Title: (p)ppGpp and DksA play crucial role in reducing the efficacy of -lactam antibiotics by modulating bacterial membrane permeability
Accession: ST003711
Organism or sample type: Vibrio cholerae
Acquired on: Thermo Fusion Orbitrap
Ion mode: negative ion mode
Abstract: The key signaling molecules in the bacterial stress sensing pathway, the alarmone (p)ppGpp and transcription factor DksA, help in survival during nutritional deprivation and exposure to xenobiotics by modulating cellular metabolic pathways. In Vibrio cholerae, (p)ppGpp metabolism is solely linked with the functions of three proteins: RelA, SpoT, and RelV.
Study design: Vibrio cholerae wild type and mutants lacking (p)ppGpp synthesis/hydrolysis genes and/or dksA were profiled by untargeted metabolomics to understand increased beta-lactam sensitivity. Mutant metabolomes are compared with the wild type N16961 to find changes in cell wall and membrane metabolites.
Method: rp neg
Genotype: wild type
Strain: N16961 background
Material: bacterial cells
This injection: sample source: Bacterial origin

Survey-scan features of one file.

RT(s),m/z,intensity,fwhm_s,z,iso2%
717,571.2448,7.3e3,27,-,-
717,222.8860,6.8e3,14,-,-
717,136.9322,6.6e3,23,-,-
717,464.8555,5.9e3,18,-,-
719,121.9439,3.4e4,59,-,-
719,208.9365,2.3e4,25,-,-
719,175.9686,2.2e4,30,-,-
719,200.9195,2.1e4,34,-,-
719,216.9372,1.7e4,29,-,-
719,188.8938,1.6e4,27,-,-
719,92.9278,1.6e4,41,-,-
719,334.8978,1.5e4,25,-,-
719,184.8578,1.5e4,12,-,-
719,302.8994,1.5e4,27,-,-
719,90.9926,1.5e4,64,-,-
719,370.8870,1.4e4,32,-,-
719,199.8489,1.4e4,18,-,-
719,362.8727,1.3e4,23,-,-
719,167.9317,1.2e4,27,-,-
719,155.0097,1.2e4,53,-,-
719,110.9428,1.1e4,36,-,-
719,593.8542,1.1e4,23,-,-
719,352.9123,1.0e4,32,-,-
719,114.9897,1.0e4,72,-,-
719,311.9437,1.0e4,34,-,-
719,198.9316,9.3e3,34,-,-
719,706.8217,8.9e3,23,-,-
719,144.9039,8.6e3,29,-,-
719,256.8814,8.5e3,29,-,-
719,899.5062,8.2e3,30,-,-
719,258.8784,8.2e3,20,-,-
719,430.9285,8.2e3,44,-,-
719,438.8742,7.6e3,41,-,-
719,270.9060,7.5e3,27,-,-
719,319.8896,7.4e3,16,-,-
719,387.8768,7.3e3,25,-,-
719,201.8480,7.3e3,16,-,-
719,330.8777,6.9e3,20,-,-
719,225.9267,6.5e3,14,-,-
719,292.8707,6.0e3,12,-,-
719,414.8828,5.8e3,9,-,-
721,362.9411,3.3e4,41,-,-
721,576.8641,3.1e4,30,-,-
721,156.9296,2.1e4,36,-,-
721,266.9103,1.7e4,34,-,-
721,243.9563,1.7e4,37,-,-
721,317.8925,1.6e4,28,-,-
721,190.8908,1.5e4,23,-,-
721,228.9635,1.3e4,30,-,-
721,572.8522,1.1e4,34,-,-
721,560.8865,1.0e4,25,-,-
721,268.9071,1.0e4,25,-,-
721,453.8675,1.0e4,34,-,-
721,296.8905,9.9e3,44,-,-
721,521.8549,9.8e3,25,-,-
721,185.9112,9.6e3,25,-,-
721,412.8991,9.5e3,25,-,-
721,396.8682,7.9e3,23,-,-
721,373.9142,7.8e3,16,-,-
721,406.8812,7.4e3,21,-,-
721,112.9397,7.3e3,39,-,-
721,447.8506,7.2e3,21,-,-
721,336.8947,7.0e3,23,-,-
721,125.0008,6.9e3,37,-,-
721,239.9876,6.3e3,21,-,-
721,514.8209,6.0e3,20,-,-
721,654.8081,6.0e3,14,-,-
721,364.8778,6.0e3,16,-,-
721,189.9315,6.0e3,43,-,-
721,426.8484,5.7e3,25,-,-
723,504.8647,1.7e4,30,-,-
723,644.8515,1.6e4,30,-,-
723,202.9184,1.4e4,36,-,-
723,442.8941,1.3e4,50,-,-
723,249.9051,1.2e4,27,-,-
723,379.9311,1.2e4,37,-,-
723,392.8564,1.1e4,20,-,-
723,324.8690,9.7e3,25,-,-
723,338.8939,9.2e3,25,-,-
723,634.8225,9.1e3,32,-,-
723,344.9115,9.0e3,16,-,-
723,249.9640,7.9e3,37,-,-
723,661.8415,7.2e3,21,-,-
723,325.9066,7.0e3,21,-,-
723,364.9387,5.8e3,21,-,-
723,296.9512,5.7e3,30,-,-
724,294.9536,3.4e4,48,-,-
724,306.9193,3.3e4,48,-,-
724,402.8851,1.7e4,36,-,-
724,385.8801,1.5e4,30,-,-
724,255.9220,1.3e4,59,-,-
724,394.8533,8.5e3,23,-,-
724,640.8399,8.0e3,30,-,-
724,276.9240,8.0e3,19,-,-
724,506.8615,6.5e3,21,-,-
724,257.9191,6.3e3,44,-,-
724,446.8333,5.4e3,20,-,-
724,455.8641,5.4e3,18,-,-
724,419.8754,4.9e3,14,-,-
724,286.9219,4.6e3,9,-,-
726,215.9218,3.4e4,28,-,-
726,463.8963,2.0e4,41,-,-
726,531.8835,1.5e4,43,-,-
726,452.8510,1.0e4,37,-,-
726,650.8685,1.0e4,34,-,-
726,326.8659,8.4e3,21,-,-
726,328.9039,7.4e3,57,-,-
726,146.9828,7.2e3,34,-,-
726,390.8809,7.2e3,35,-,-
726,130.9575,5.2e3,43,-,-
726,145.9496,4.2e3,30,-,-
728,462.8796,2.0e4,34,-,-
728,456.8621,1.4e4,30,-,-
728,147.9628,1.3e4,51,-,-
728,592.8376,1.2e4,32,-,-
728,520.8386,1.1e4,28,-,-
728,599.8711,9.2e3,35,-,-
728,712.8384,8.1e3,32,-,-
728,728.8128,7.5e3,21,-,-
728,254.9058,7.3e3,25,-,-
728,485.8872,6.7e3,39,-,-
728,582.8087,6.2e3,20,-,-
728,545.2291,6.2e3,25,-,-
728,718.8559,5.9e3,37,-,-
728,656.8133,5.7e3,23,-,-
728,447.9094,5.6e3,9,-,-
728,91.2345,5.6e3,39,-,-
728,702.8104,5.5e3,25,-,-
728,578.8692,5.1e3,34,-,-
728,411.8435,4.6e3,16,-,-
728,583.8254,4.6e3,7,-,-
730,543.2132,2.1e4,29,-,-
730,582.8809,2.1e4,37,-,-
730,148.9701,1.9e4,60,-,-
730,323.9094,1.2e4,66,-,-
730,660.8250,1.0e4,28,-,-
730,316.8750,9.3e3,39,-,-
730,349.9123,9.0e3,34,-,-
730,396.8913,8.3e3,41,-,-
730,350.9285,7.1e3,16,-,-
730,458.8685,6.3e3,35,-,-
730,589.8424,6.2e3,25,-,-
730,339.8835,6.1e3,37,-,-
730,498.9161,5.7e3,30,-,-
730,454.8487,5.1e3,14,-,-
731,265.9508,3.2e4,69,-,-
731,157.0117,2.3e4,60,-,-
731,374.9067,1.8e4,46,-,-
731,244.9717,1.7e4,37,-,-
731,400.9095,1.3e4,39,-,-
731,479.8697,1.1e4,39,-,-
731,228.9029,9.8e3,48,-,-
731,322.8933,7.6e3,34,-,-
731,615.8449,7.4e3,27,-,-
731,126.9791,6.9e3,28,-,-
731,386.8614,6.7e3,27,-,-
731,376.9038,6.5e3,30,-,-
731,298.8876,6.1e3,41,-,-
733,197.9632,3.3e4,55,-,-
733,174.0020,1.6e4,53,-,-
733,468.8969,1.4e4,34,-,-
733,520.9105,1.3e4,62,-,-
733,204.9568,1.3e4,46,-,-
733,404.8821,9.6e3,30,-,-
733,547.8573,8.7e3,27,-,-
733,609.8277,6.5e3,21,-,-
733,444.8908,4.1e3,44,-,-
735,264.9346,2.0e4,41,-,-
735,91.0140,1.2e4,32,-,-
735,598.8548,1.2e4,44,-,-
735,170.9442,1.1e4,59,-,-
735,162.9398,1.1e4,30,-,-
735,666.8422,9.2e3,30,-,-
735,166.9941,8.6e3,36,-,-
735,459.8845,6.1e3,44,-,-
735,187.9343,5.1e3,12,-,-
735,667.8585,5.1e3,34,-,-
735,604.8722,5.0e3,51,-,-
735,410.8653,4.8e3,23,-,-
735,527.8720,4.8e3,27,-,-
735,118.9306,4.6e3,37,-,-
735,683.8327,4.5e3,11,-,-
735,367.9067,4.2e3,48,-,-
737,452.9230,2.6e4,51,-,-
737,332.9222,2.1e4,37,-,-
737,384.8629,1.4e4,46,-,-
737,240.9288,1.4e4,46,-,-
737,308.9164,1.2e4,50,-,-
737,588.8980,9.3e3,39,-,-
737,184.9159,4.6e3,12,-,-
737,656.8856,4.2e3,25,-,-
737,480.8863,4.1e3,21,-,-
737,112.9713,4.1e3,14,-,-
737,407.8710,4.0e3,35,-,-
737,113.0007,3.0e3,14,-,-
739,530.8672,1.9e4,32,-,-
739,536.8844,9.3e3,37,-,-
739,537.9007,7.6e3,50,-,-
739,330.9209,5.5e3,27,-,-
740,90.9952,1.1e4,20,-,-
740,510.8816,9.3e3,43,-,-
740,478.8531,4.3e3,21,-,-
740,232.9446,3.8e3,21,-,-
740,191.9312,3.5e3,32,-,-
740,428.8724,3.3e3,12,-,-
742,154.9741,3.5e4,48,-,-
742,280.9383,1.5e4,28,-,-
742,184.9503,9.3e3,48,-,-
742,298.9436,4.5e3,34,-,-
742,172.9413,4.4e3,14,-,-
742,469.8406,4.0e3,11,-,-
742,132.0300,3.8e3,43,-,-
744,401.9257,2.0e4,59,-,-
744,469.9132,9.0e3,69,-,-
744,391.8969,8.2e3,41,-,-
744,417.8997,7.4e3,37,-,-
744,553.8746,6.1e3,27,-,-
744,281.9248,5.3e3,41,-,-
744,214.9535,4.3e3,34,-,-
744,176.9622,3.3e3,21,-,-
744,237.9563,3.2e3,12,-,-
744,724.8005,2.9e3,18,-,-
744,340.8996,2.9e3,23,-,-
744,199.8869,2.8e3,12,-,-
746,201.9324,6.9e3,27,-,-
746,172.9579,5.4e3,39,-,-
746,131.9799,4.3e3,18,-,-
746,220.9659,3.5e3,18,-,-
747,90.9954,1.2e4,27,-,-
747,143.1076,3.7e3,14,-,-
747,486.9035,3.5e3,14,-,-
747,181.0717,3.5e3,18,-,-
747,315.9337,3.2e3,14,-,-
747,163.9287,3.0e3,11,-,-
747,222.9499,2.5e3,18,-,-
749,270.9710,2.9e4,39,-,-
751,114.9896,8.8e3,30,-,-
751,196.9467,4.6e3,28,-,-
753,320.9533,1.4e4,35,-,-
753,242.9760,1.3e4,43,-,-
753,202.9609,4.8e3,37,-,-
753,482.8998,4.3e3,41,-,-
753,238.9371,3.2e3,21,-,-
754,308.9353,6.1e3,50,-,-
754,90.7735,4.9e3,18,-,-
754,224.9655,3.8e3,14,-,-
754,88.9879,3.7e3,21,-,-
754,222.9847,2.7e3,19,-,-
756,96.9694,3.2e4,43,-,-
756,173.8312,3.0e3,19,-,-
756,388.8913,2.6e3,16,-,-
758,91.0143,1.6e4,50,-,-
758,164.9984,7.6e3,44,-,-
758,138.8600,5.5e3,62,-,-
758,137.0355,4.1e3,9,-,-
758,203.8863,3.9e3,30,-,-
758,229.9373,3.3e3,18,-,-
758,218.9344,3.2e3,12,-,-
758,108.9886,3.0e3,7,-,-
760,356.9199,8.5e3,32,-,-
760,229.9599,4.1e3,41,-,-
760,348.9283,3.5e3,32,-,-
762,136.8630,2.7e4,46,-,-
762,211.9181,8.9e3,98,-,-
762,406.9034,4.9e3,57,-,-
762,143.1076,2.8e3,9,-,-
762,418.8891,2.8e3,21,-,-
763,204.9934,4.3e3,53,-,-
763,155.0712,3.9e3,11,-,-
763,478.9228,3.9e3,9,-,-
763,313.8806,3.8e3,19,-,-
763,213.9151,3.3e3,16,-,-
765,410.9353,5.9e3,46,-,-
765,173.1183,4.9e3,39,-,-
765,292.9585,4.9e3,41,-,-
765,605.8885,4.5e3,46,-,-
765,176.9520,3.6e3,14,-,-
765,166.8332,2.5e3,7,-,-
767,167.8366,9.6e3,55,-,-
767,246.9265,7.4e3,43,-,-
767,152.9253,4.0e3,30,-,-
767,511.8530,2.8e3,14,-,-
769,96.9599,3.3e4,25,-,-
769,189.8580,3.0e4,25,-,-
769,172.9413,4.8e3,19,-,-
769,181.9471,3.8e3,23,-,-
769,315.9339,3.4e3,9,-,-
769,403.9075,2.7e3,30,-,-
770,219.9516,4.7e3,73,-,-
770,391.9154,4.3e3,48,-,-
770,340.8996,3.8e3,11,-,-
770,336.9306,2.7e3,9,-,-
772,111.0198,2.8e4,122,-,-
772,208.9769,8.9e3,32,-,-
772,149.0242,4.6e3,39,-,-
772,363.8931,4.1e3,14,-,-
772,364.8963,4.0e3,30,-,-
772,147.9700,3.1e3,9,-,-
772,387.8759,2.7e3,14,-,-
772,185.1183,2.7e3,11,-,-
774,177.9569,9.8e3,85,-,-
774,294.9470,7.9e3,46,-,-
774,418.9160,4.0e3,55,-,-
774,130.9575,3.9e3,18,-,-
774,338.9165,3.4e3,34,-,-
774,193.9520,2.5e3,19,-,-
776,112.9997,9.3e3,12,-,-
776,191.9316,4.9e3,16,-,-
776,106.9928,4.3e3,73,-,-
776,318.9298,4.1e3,32,-,-
776,286.9189,3.4e3,34,-,-
776,578.8694,3.4e3,25,-,-
776,232.9350,2.7e3,16,-,-
778,173.5501,5.2e3,16,-,-
778,181.0716,3.7e3,23,-,-
778,417.8997,3.1e3,16,-,-
778,184.9159,2.8e3,27,-,-
779,366.9114,5.5e3,43,-,-
779,112.0038,3.0e3,21,-,-
779,172.0978,2.6e3,19,-,-
781,334.9396,5.8e3,52,-,-
781,236.9365,5.2e3,55,-,-
781,440.9119,4.8e3,45,-,-
781,232.9445,3.4e3,19,-,-
783,101.0242,3.1e4,53,-,-
783,102.0195,2.3e4,66,-,-
783,280.9414,4.0e3,23,-,-
783,254.9266,3.2e3,16,-,-
783,234.9119,2.8e3,18,-,-
783,412.8989,2.8e3,14,-,-
783,158.0457,2.6e3,16,-,-
785,208.9365,9.2e3,57,-,-
785,403.5560,4.0e3,11,-,-
785,274.9604,3.8e3,9,-,-
785,279.8568,3.7e3,18,-,-
785,388.8914,3.1e3,16,-,-
785,507.8759,2.9e3,30,-,-
786,576.8643,3.0e3,7,-,-
786,298.9435,2.8e3,14,-,-
788,90.9924,1.3e4,16,-,-
788,364.9352,5.5e3,57,-,-
788,159.9862,3.8e3,19,-,-
788,159.9818,3.1e3,25,-,-
788,152.9253,2.6e3,9,-,-
790,196.9439,1.5e4,57,-,-
790,259.0226,2.7e3,22,-,-
792,91.2349,6.7e3,66,-,-
792,179.0349,4.1e3,23,-,-
792,91.0545,2.8e3,12,-,-
792,320.9039,2.7e3,11,-,-
793,170.9460,4.0e3,43,-,-
793,209.9190,3.7e3,53,-,-
793,340.8997,2.9e3,9,-,-
795,266.9521,5.5e3,39,-,-
795,132.0300,4.8e3,22,-,-
795,155.0712,4.7e3,29,-,-
797,136.8630,1.7e4,14,-,-
797,160.8436,8.3e3,41,-,-
797,420.8416,5.3e3,32,-,-
797,161.8424,4.7e3,45,-,-
797,188.8614,3.9e3,13,-,-
797,201.9061,3.3e3,18,-,-
797,304.9093,3.3e3,14,-,-
797,163.8395,3.1e3,16,-,-
797,414.8777,2.9e3,14,-,-
797,249.9050,2.8e3,11,-,-
797,186.8976,2.7e3,13,-,-
799,101.0242,3.3e4,27,-,-
799,169.0869,4.0e3,13,-,-
799,314.9530,3.9e3,55,-,-
799,194.9886,3.3e3,18,-,-
799,524.8492,3.0e3,16,-,-
801,401.8525,4.4e3,52,-,-
801,213.8732,4.3e3,34,-,-
801,232.9351,3.3e3,11,-,-
801,482.8995,3.0e3,16,-,-
803,82.9717,3.4e4,7,-,-
803,289.8856,4.0e3,23,-,-
803,435.8573,3.5e3,25,-,-
803,392.9303,3.4e3,37,-,-
803,242.8877,2.8e3,11,-,-
804,90.9927,1.5e4,18,-,-
804,416.8470,3.1e3,18,-,-
804,183.0662,2.7e3,19,-,-
806,134.0471,3.4e4,57,-,-
806,388.8914,6.0e3,30,-,-
806,179.0349,4.5e3,18,-,-
806,174.8288,4.3e3,29,-,-
806,403.8787,2.8e3,18,-,-
808,117.0191,3.4e4,32,-,-
808,196.9439,1.5e4,18,-,-
808,138.9067,5.1e3,29,-,-
808,253.8269,4.0e3,12,-,-
808,159.9862,3.3e3,18,-,-
808,238.9371,3.2e3,22,-,-
808,112.9706,3.0e3,18,-,-
808,146.0457,3.0e3,18,-,-
808,204.9934,2.8e3,25,-,-
810,76.9878,4.2e3,16,-,-
810,135.0309,2.9e3,12,-,-
